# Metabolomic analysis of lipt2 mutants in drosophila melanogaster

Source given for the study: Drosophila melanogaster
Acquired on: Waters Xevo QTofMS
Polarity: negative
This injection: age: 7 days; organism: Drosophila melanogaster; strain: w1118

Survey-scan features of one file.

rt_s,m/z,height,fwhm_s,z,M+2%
937,688.495,3.4e2,4,1,8
938,776.545,1.7e2,4,1,-
938,790.572,1.4e2,5,-,-
938,792.570,2.0e1,4,-,-
939,557.444,4.1e1,4,-,-
939,142.020,3.3e1,43,-,-
941,714.511,5.0e2,5,1,12
941,715.512,2.2e2,6,1,12
942,816.579,2.1e2,5,1,18
942,802.566,1.8e2,5,1,-
942,583.459,5.7e1,3,1,-
942,597.475,4.9e1,5,-,-
945,740.526,6.5e2,4,1,11
945,842.589,1.1e2,4,-,-
945,828.580,1.0e2,5,-,-
945,843.604,6.4e1,5,-,-
945,743.533,2.3e1,3,-,-
946,808.509,2.9e1,3,-,-
946,623.501,2.1e1,4,-,-
946,822.519,1.6e1,4,-,-
949,284.268,3.4e1,8,-,-
950,669.521,2.5e1,8,-,-
950,697.533,3.3e1,8,-,-
950,635.479,2.1e1,7,-,-
951,697.518,4.3e1,6,1,33
951,119.036,2.0e1,3,-,-
951,280.232,1.7e1,5,-,-
953,284.264,3.6e1,10,-,-
953,180.975,1.9e1,5,-,-
955,98.939,1.5e1,8,-,-
955,256.238,2.9e1,16,-,-
955,91.003,1.8e1,10,-,-
957,716.525,1.7e2,3,-,-
957,804.582,5.3e1,6,-,-
957,819.617,1.7e1,7,-,-
960,810.522,3.3e1,4,-,-
960,128.005,1.7e1,13,-,-
961,742.538,1.3e2,6,1,-
961,830.591,2.9e1,4,-,-
961,505.326,1.7e1,5,-,-
962,209.003,2.0e1,20,-,-
962,683.544,3.0e1,6,-,-
963,611.496,5.5e1,4,-,-
963,711.534,4.9e1,7,-,-
964,625.500,2.9e1,4,-,-
964,142.017,2.9e1,8,-,-
965,281.250,3.6e1,8,-,-
965,459.337,3.1e1,10,-,-
965,256.240,2.9e1,6,-,-
965,505.331,1.8e1,6,-,-
967,199.168,5.1e1,13,-,-
967,89.024,3.5e1,36,-,-
967,119.033,3.0e1,24,-,-
968,142.023,2.9e1,5,-,-
968,316.945,1.7e1,3,-,-
968,223.021,1.7e1,10,-,-
969,651.528,1.8e1,4,-,-
971,180.972,2.4e1,3,-,-
971,113.989,1.8e1,14,-,-
972,280.239,1.8e1,3,-,-
974,279.234,6.8e1,22,-,-
975,180.975,2.2e1,16,-,-
976,199.172,5.3e1,14,-,-
977,283.265,2.2e2,42,1,-
978,256.235,3.2e1,15,-,-
979,101.933,3.0e1,19,-,-
981,199.171,4.6e1,6,-,-
981,728.574,2.8e1,5,1,-
982,728.560,3.2e1,6,-,-
982,223.019,1.9e1,6,-,-
983,131.945,2.7e1,24,-,-
984,302.970,1.5e1,6,-,-
985,112.985,3.8e2,70,-,-
985,119.036,2.7e1,9,-,-
988,142.020,3.0e1,17,-,-
988,132.945,1.5e1,6,-,-
988,527.443,7.7e1,6,-,-
988,199.168,4.3e1,5,-,-
989,281.252,3.6e1,8,-,-
989,280.234,2.0e1,4,-,-
989,91.004,1.7e1,10,-,-
990,209.008,2.0e1,8,-,-
990,128.948,1.5e1,8,-,-
990,279.234,6.9e1,19,-,-
990,128.006,2.2e1,6,-,-
990,591.281,1.6e1,16,-,-
991,199.172,5.6e1,11,-,-
991,248.966,4.3e1,8,-,-
992,99.007,3.1e1,36,1,-
992,113.989,1.6e1,10,-,-
993,459.329,3.4e1,13,-,-
993,131.945,3.0e1,14,-,-
996,302.975,1.7e1,8,-,-
997,255.235,1.6e2,6,1,-
997,281.247,3.8e1,34,-,-
997,119.033,3.6e1,6,-,-
997,128.009,2.2e1,6,-,-
997,101.932,2.9e1,19,-,-
1001,119.036,3.8e1,12,-,-
1001,262.980,3.0e1,6,-,-
1001,102.954,1.7e1,9,-,-
1002,127.000,1.4e3,5,1,2
1002,100.934,4.2e2,38,1,-
1002,223.020,3.3e2,6,1,-
1002,130.944,3.2e2,42,-,-
1002,358.996,6.2e1,3,-,-
1002,125.044,3.1e1,5,-,-
1002,426.990,2.3e1,2,-,-
1002,132.947,1.5e1,6,-,-
1002,141.015,4.6e3,4,1,1
1002,59.014,4.0e2,6,1,-
1002,387.026,2.3e2,3,-,-
1002,291.006,2.2e2,4,-,-
1002,209.004,1.5e2,4,-,-
1002,276.993,8.5e1,3,-,-
1002,590.995,1.9e1,4,-,-
1002,116.974,1.7e1,3,-,-
1003,567.007,4.6e1,3,-,-
1003,141.822,1.6e1,3,-,-
1004,156.990,2.8e2,4,-,-
1006,201.024,1.1e2,4,-,-
1006,284.989,5.2e1,6,-,-
1006,187.008,4.6e1,4,-,-
1006,359.009,2.3e1,4,-,-
1006,314.975,1.9e1,6,-,-
1006,217.002,1.5e3,4,1,-
1006,456.994,3.5e1,4,-,-
1006,158.995,1.6e1,4,-,-
1006,614.972,1.5e1,6,-,-
1007,202.987,6.8e2,5,-,-
1007,374.993,2.4e2,4,-,-
1007,360.975,2.1e2,5,-,-
1007,188.971,1.9e2,5,-,-
1007,532.985,6.5e1,3,-,-
1007,518.965,5.0e1,3,-,-
1007,389.967,4.1e1,5,-,-
1007,206.975,2.0e1,5,-,-
1007,547.948,1.9e1,2,-,-
1011,231.979,2.3e2,8,-,-
1011,217.965,1.1e2,6,-,-
1011,173.973,6.5e1,5,-,-
1011,159.957,2.8e1,4,-,-
1011,398.959,1.6e1,5,-,-
1013,244.966,1.2e2,10,-,-
1013,384.928,2.1e1,6,-,-
1013,124.959,2.1e1,10,-,-
1014,184.959,6.7e1,5,-,-
1014,168.949,4.9e1,8,-,-
1014,186.958,3.9e1,9,-,-
1014,212.938,3.3e1,6,-,-
1014,172.945,1.9e1,6,-,-
1014,185.961,1.8e1,7,-,-
1015,240.970,2.9e2,8,1,61
1015,182.963,1.1e2,8,-,-
1015,170.945,2.6e1,8,-,-
1015,154.933,2.5e1,7,-,-
1015,110.944,2.2e1,8,-,-
1015,156.927,2.2e1,3,-,-
1015,216.934,1.5e1,9,-,-
1016,226.953,6.9e1,10,-,-
1016,228.952,5.0e1,9,-,-
1017,234.975,2.1e1,6,-,-
1020,142.972,1.8e1,7,-,-
1029,188.968,2.3e1,6,-,-
1032,116.929,1.7e1,24,-,-
1048,202.987,3.3e1,21,-,-
1049,119.033,1.6e1,6,-,-
1051,112.986,2.8e1,10,-,-
1055,127.002,5.0e1,54,-,-
1056,202.991,3.1e1,7,-,-
1059,188.969,1.5e1,6,-,-
1064,202.989,3.0e1,15,-,-
1064,112.986,2.6e1,16,-,-
1074,156.990,5.0e1,105,-,-
1089,202.986,2.8e1,14,-,-
1090,142.979,1.8e1,5,-,-
1093,126.999,5.2e1,14,-,-
1106,142.976,1.6e1,8,-,-
1107,112.985,2.0e1,61,-,-
1107,240.971,1.6e1,4,-,-
1108,119.035,2.3e1,38,-,-
1111,217.003,8.1e1,79,-,-
1116,118.918,2.0e1,16,-,-
1118,202.986,3.2e1,21,-,-
1124,217.005,6.9e1,10,-,-
1125,240.969,1.5e1,13,-,-
1128,118.920,1.8e1,6,-,-
1130,127.002,5.3e1,9,-,-
1133,127.000,5.2e1,46,-,-
1137,217.002,8.2e1,55,1,-
1139,118.916,1.6e1,4,-,-
1148,118.917,1.9e1,6,-,-
1157,118.917,1.7e1,16,-,-
1170,118.915,1.6e1,6,-,-
1177,118.922,1.6e1,6,-,-
1178,119.034,3.1e1,10,-,-
1181,127.002,4.4e1,19,-,-
1182,118.918,1.8e1,8,-,-
1194,156.991,4.5e1,7,-,-
